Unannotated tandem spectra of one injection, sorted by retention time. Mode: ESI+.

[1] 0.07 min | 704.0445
strong: 644.0098. medium: 602.0226 / 645.0084. weak: 84.9593 / 86.9109 / 582.0188.

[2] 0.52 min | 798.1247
strong: 160.0750 / 177.1016. weak: 161.0792 / 178.1040 / 622.0277.

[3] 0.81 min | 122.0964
strong: 103.0540 / 105.0693. medium: 77.0380 / 79.0544. weak: 95.0492 / 104.0562 / 105.0454 / 106.0726.

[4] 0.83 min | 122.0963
strong: 103.0544 / 105.0696. medium: 77.0384 / 79.0541. weak: 78.0444 / 95.0492 / 104.0562 / 105.0445 / 106.0726.

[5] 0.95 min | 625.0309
strong: 622.0288. medium: 623.0317. weak: 477.9904 / 540.0068 / 558.0172.

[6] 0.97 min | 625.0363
strong: 622.0287. medium: 623.0310. weak: 477.9909 / 540.0058.

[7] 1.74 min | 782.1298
strong: 144.0806. medium: 161.1084 / 622.0297. weak: 145.0840.

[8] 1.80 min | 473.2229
strong: 195.0772 / 223.0705. medium: 116.0702 / 294.1443. weak: 161.0679 / 171.0738 / 173.0929 / 189.0872 / 196.0789 / 224.0748 / 226.1189 / 322.1418.

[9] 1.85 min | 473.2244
strong: 195.0766 / 223.0715. weak: 116.0715 / 173.0931 / 196.0779 / 224.0750 / 294.1441 / 322.1418.

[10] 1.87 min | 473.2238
strong: 195.0759 / 223.0712. medium: 224.0756. weak: 116.0705 / 196.0757 / 213.0862 / 232.1442 / 294.1431 / 322.1388.

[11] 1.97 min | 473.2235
strong: 195.0770 / 223.0713. weak: 116.0702 / 196.0798 / 224.0735 / 232.1440 / 294.1434 / 322.1386.

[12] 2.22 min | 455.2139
strong: 195.0764 / 223.0716. weak: 116.0712 / 196.0808 / 213.0861 / 224.0737 / 232.1445 / 294.1454 / 322.1396.

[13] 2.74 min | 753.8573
strong: 300.1192 / 753.8568. medium: 143.0831 / 171.0769 / 371.1907 / 399.1840 / 456.2107. weak: 128.0680 / 155.0782 / 211.1066 / 261.1279 / 272.1222 / 301.1234 / 349.1713 / 357.1415 / 372.1857 / 438.2084 / 543.2391 / 687.3408 / 688.3397 / 723.3390 / 751.3984.

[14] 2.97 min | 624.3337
strong: 622.0287. weak: 477.9899 / 540.0063.

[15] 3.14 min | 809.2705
strong: 177.0549. medium: 339.1079. weak: 145.0269 / 147.0750 / 155.0798 / 173.0906 / 178.0568 / 189.0861 / 415.1925 / 807.4407.

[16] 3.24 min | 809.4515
strong: 526.2623. medium: 329.1824 / 527.2646 / 639.3455 / 809.4520. weak: 155.0812 / 212.1029 / 283.1757 / 311.1715 / 315.1667 / 330.1869 / 372.1870 / 380.1933 / 382.2071 / 437.2147 / 481.2784 / 528.2640 / 625.3336 / 640.3486.

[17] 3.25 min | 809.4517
strong: 526.2618. medium: 315.1670 / 329.1817 / 527.2645 / 809.4512. weak: 155.0822 / 185.1286 / 212.1029 / 283.1411 / 283.1767 / 311.1710 / 352.2005 / 372.1886 / 380.1918 / 437.2157 / 528.2661 / 625.3303 / 639.3446.

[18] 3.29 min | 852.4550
strong: 624.3102. medium: 229.1544 / 243.1084 / 482.2968 / 483.2989 / 607.2846 / 625.3129 / 852.4559. weak: 155.0803 / 173.0921 / 189.0868 / 226.1537 / 254.1499 / 257.1227 / 260.1361 / 337.1909 / 371.1677 / 425.2134 / 496.2508 / 513.2757 / 596.3188 / 606.2983.

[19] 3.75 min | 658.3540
strong: 229.1543. medium: 186.0875 / 217.1334 / 245.1286 / 473.2756. weak: 120.0804 / 169.0606 / 218.1366 / 230.1576 / 283.1399 / 288.1342 / 376.2217 / 402.2129 / 430.2081 / 474.2816.

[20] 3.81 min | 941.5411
strong: 941.5405. medium: 413.2509 / 441.2454 / 512.3181 / 540.3136 / 767.4407. weak: 173.0928 / 189.0861 / 214.1189 / 299.2092 / 356.2348 / 384.2213 / 402.2374 / 427.2268 / 558.3188 / 597.3413 / 615.3489 / 654.3525 / 739.4485 / 749.4315 / 768.4442 / 923.5342.

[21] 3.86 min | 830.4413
strong: 589.2987. medium: 263.1396 / 270.1447 / 320.1624 / 327.1674 / 511.2877 / 590.3014 / 830.4425. weak: 155.0810 / 171.0759 / 188.1042 / 189.0876 / 242.1496 / 299.1710 / 321.1653 / 398.2047 / 419.2296 / 483.2930 / 512.2921 / 540.3149 / 568.3098 / 591.3005.

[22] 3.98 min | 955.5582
strong: 955.5554. medium: 356.2291 / 597.3359 / 710.4204. weak: 173.0921 / 189.0863 / 364.1881 / 384.2262 / 413.2531 / 441.2469 / 526.3357 / 554.3288 / 569.3395 / 579.3275 / 593.3390 / 611.3551 / 629.3621 / 682.4245 / 692.4077 / 693.4130 / 711.4230 / 937.5403.

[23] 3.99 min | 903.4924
strong: 364.1866 / 512.3188 / 522.3058 / 540.3121 / 903.4951. medium: 155.0805 / 189.0884 / 199.1081 / 267.1366 / 271.1438 / 285.1896 / 328.1606 / 365.1875 / 384.2208 / 399.2328 / 413.2517 / 427.2325 / 438.2668 / 441.2440 / 513.3243 / 523.3040 / 541.3143.

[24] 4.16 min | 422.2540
strong: 165.0912. medium: 422.2517. weak: 166.0932 / 367.2285.

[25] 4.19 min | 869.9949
strong: 187.1074. medium: 155.0805 / 254.1507 / 311.1714 / 396.2658 / 410.2413 / 424.2569 / 663.3809. weak: 188.1119 / 226.1187 / 226.1554 / 283.1766 / 297.1557 / 312.1752 / 382.2488 / 397.2662 / 425.2628 / 467.2620 / 610.3616 / 611.3461 / 664.3871 / 720.4017.

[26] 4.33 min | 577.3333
strong: 217.1181. medium: 155.0823. weak: 70.0650 / 86.0977 / 172.1065 / 199.1106 / 218.1225 / 240.1689 / 254.1508 / 268.1665 / 270.1795 / 271.1810 / 302.1505 / 325.1885 / 387.2364 / 396.2626 / 424.2575 / 509.3457 / 537.3414 / 543.3284 / 571.3218 / 577.3294.

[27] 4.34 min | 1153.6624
strong: 1153.6622. medium: 217.1202 / 470.2608 / 571.3229 / 583.3460 / 684.4073 / 685.4116 / 937.5491 / 938.5581. weak: 254.1500 / 268.1670 / 424.2556 / 471.2600 / 523.3253 / 537.3421 / 538.3417 / 543.3265 / 572.3306 / 656.4133 / 657.4099 / 686.4227 / 939.5554.

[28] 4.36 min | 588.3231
strong: 343.1650. medium: 217.1191 / 344.1656. weak: 120.0799 / 129.1024 / 143.1165 / 155.0811 / 311.1788 / 353.2495 / 466.2350 / 467.2386 / 552.2358.

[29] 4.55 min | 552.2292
strong: 552.2295. weak: 144.1034 / 148.0039 / 161.1332 / 180.1068 / 270.1568 / 363.0406 / 411.2588 / 432.2762 / 463.2303 / 534.2084 / 549.3328.

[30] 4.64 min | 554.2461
strong: 554.2459. weak: 148.0043 / 395.2540 / 413.2658 / 484.2471 / 500.2179 / 501.2180 / 502.2615 / 518.2264 / 519.2281 / 520.2708 / 536.2361 / 537.2377 / 538.2368 / 551.3542.

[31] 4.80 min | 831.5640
strong: 371.2586 / 427.2459. medium: 353.2480 / 373.2728 / 387.2530 / 389.2686 / 428.2491 / 429.2607. weak: 335.2376 / 351.2322 / 354.2509 / 355.2642 / 369.2430 / 372.2624 / 374.2792 / 390.2720 / 391.2826 / 405.2641 / 407.2791 / 430.2650 / 431.2776 / 447.2703.

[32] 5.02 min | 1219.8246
strong: 353.2481 / 371.2588 / 389.2693. medium: 335.2375 / 354.2513 / 390.2726 / 813.5519 / 814.5549. weak: 271.1696 / 336.2407 / 372.2621 / 391.2751 / 407.2793 / 795.5411 / 796.5444 / 815.5580.

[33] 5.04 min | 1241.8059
strong: 429.2622. medium: 430.2657 / 447.2729 / 835.5334 / 836.5365. weak: 353.2482 / 354.2517 / 371.2585 / 389.2697 / 390.2729 / 424.3067 / 425.3097 / 431.2689 / 448.2769 / 629.3890 / 629.8910 / 837.5405.

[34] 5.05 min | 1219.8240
strong: 353.2482 / 389.2694. medium: 335.2376 / 354.2515 / 371.2589 / 390.2726 / 813.5516. weak: 271.1699 / 336.2410 / 372.2623 / 407.2797 / 795.5416 / 814.5554 / 815.5582.

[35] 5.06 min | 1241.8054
strong: 429.2620. medium: 430.2654 / 835.5336. weak: 389.2693 / 407.2806 / 424.3069 / 431.2685 / 447.2724 / 629.3884 / 836.5377.

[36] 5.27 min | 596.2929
strong: 596.2934. weak: 576.2698 / 578.2830 / 579.2831 / 594.2841.

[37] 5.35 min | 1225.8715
strong: 355.2642 / 373.2749. medium: 356.2673 / 374.2781 / 817.5834 / 818.5869. weak: 375.2809 / 391.2850 / 799.5729 / 800.5766 / 819.5895.

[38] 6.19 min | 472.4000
strong: 472.4037. medium: 85.0292 / 153.0209 / 311.2186 / 395.3099 / 398.3106 / 447.2346.

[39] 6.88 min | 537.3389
strong: 537.3398. weak: 343.2239 / 477.2976.

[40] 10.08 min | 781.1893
strong: 781.1904. weak: 123.0403 / 158.9652 / 197.0783 / 251.1232 / 282.0522 / 299.0637 / 299.1165 / 301.0633 / 323.1421 / 355.0728 / 357.0681 / 431.0834.

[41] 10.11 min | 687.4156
strong: 687.4155. medium: 685.4371. weak: 123.0413 / 139.0722 / 184.8869 / 193.0843 / 209.0762 / 223.0955 / 279.1198 / 685.5835.

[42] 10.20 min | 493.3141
strong: 493.3150. weak: 165.0560 / 177.0910 / 179.0690 / 181.0846 / 184.8880 / 193.0848 / 249.1058 / 286.6876 / 290.7957 / 318.7901 / 323.1501 / 363.7933 / 408.7840 / 491.2946.

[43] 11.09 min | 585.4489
strong: 585.4485. medium: 582.3701. weak: 107.9663 / 121.0617 / 123.0408 / 137.0585 / 140.0658 / 158.9645 / 181.0822 / 209.0810 / 212.0989 / 216.9209 / 221.0771 / 249.1108 / 267.1223 / 279.1194 / 357.1638 / 529.3919 / 530.3898 / 583.2868 / 583.3611.

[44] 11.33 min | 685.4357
strong: 685.4353.

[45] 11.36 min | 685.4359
strong: 685.4357.

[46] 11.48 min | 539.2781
strong: 282.2785 / 537.3389. medium: 281.2944 / 283.2819 / 299.3061 / 537.2498. weak: 90.9740 / 103.0096 / 121.0634 / 123.0402 / 158.9617 / 237.1098 / 267.1213 / 536.2866 / 537.5299 / 539.2773.

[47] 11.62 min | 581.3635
strong: 581.3652. medium: 158.9637 / 579.3486. weak: 90.9750 / 107.9670 / 123.0403 / 132.9844 / 175.0349 / 181.0818 / 190.0186 / 195.9702 / 209.0777 / 223.0915 / 226.9510 / 237.1060 / 243.9444 / 295.1521 / 309.1328 / 578.5712 / 578.6605 / 579.6105 / 579.6639.

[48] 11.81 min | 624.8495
strong: 622.0284. medium: 623.0334. weak: 226.9524 / 477.9931 / 540.0060 / 558.0111.

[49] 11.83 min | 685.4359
strong: 685.4377. medium: 226.9529. weak: 90.9749 / 107.9681 / 123.0389 / 137.0573 / 148.9837 / 158.9611 / 175.0370 / 191.0312 / 197.0773 / 209.0781 / 216.9240 / 223.0951 / 235.1281 / 237.1079 / 243.9417 / 311.1374 / 683.3775 / 683.4405 / 683.5773 / 683.6335.

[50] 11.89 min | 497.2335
strong: 90.9768 / 158.9636. medium: 226.9508. weak: 123.0418 / 156.9846 / 163.0733 / 165.0533 / 177.0884 / 181.0841 / 221.0786 / 222.9771 / 249.1124 / 251.1250 / 277.1415 / 323.1361 / 367.1997 / 427.2293 / 494.3151 / 494.5591 / 495.2573 / 495.3253 / 497.2382.

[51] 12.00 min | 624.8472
strong: 622.0277. medium: 623.0304. weak: 90.9765 / 158.9653 / 216.9225 / 226.9519 / 477.9912 / 540.0046 / 558.0203.

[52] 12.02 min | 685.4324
strong: 685.4346. medium: 158.9649 / 216.9211 / 218.9191 / 226.9512 / 683.4314. weak: 80.9482 / 90.9772 / 107.9687 / 123.0407 / 137.0612 / 197.0784 / 341.1543 / 683.3644 / 683.6318.

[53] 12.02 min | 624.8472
strong: 622.0284. medium: 623.0309. weak: 158.9643 / 216.9209 / 226.9507 / 477.9891 / 540.0076.

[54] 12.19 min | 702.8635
strong: 226.9512. medium: 158.9639 / 362.9238. weak: 90.9765 / 227.9572 / 294.9375.

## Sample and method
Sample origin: Acinonyx jubatus
Acquired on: maXis
Method: C18 positive ESI maXis
Time: DAY 60
Material: feces
Health: healthy
Title: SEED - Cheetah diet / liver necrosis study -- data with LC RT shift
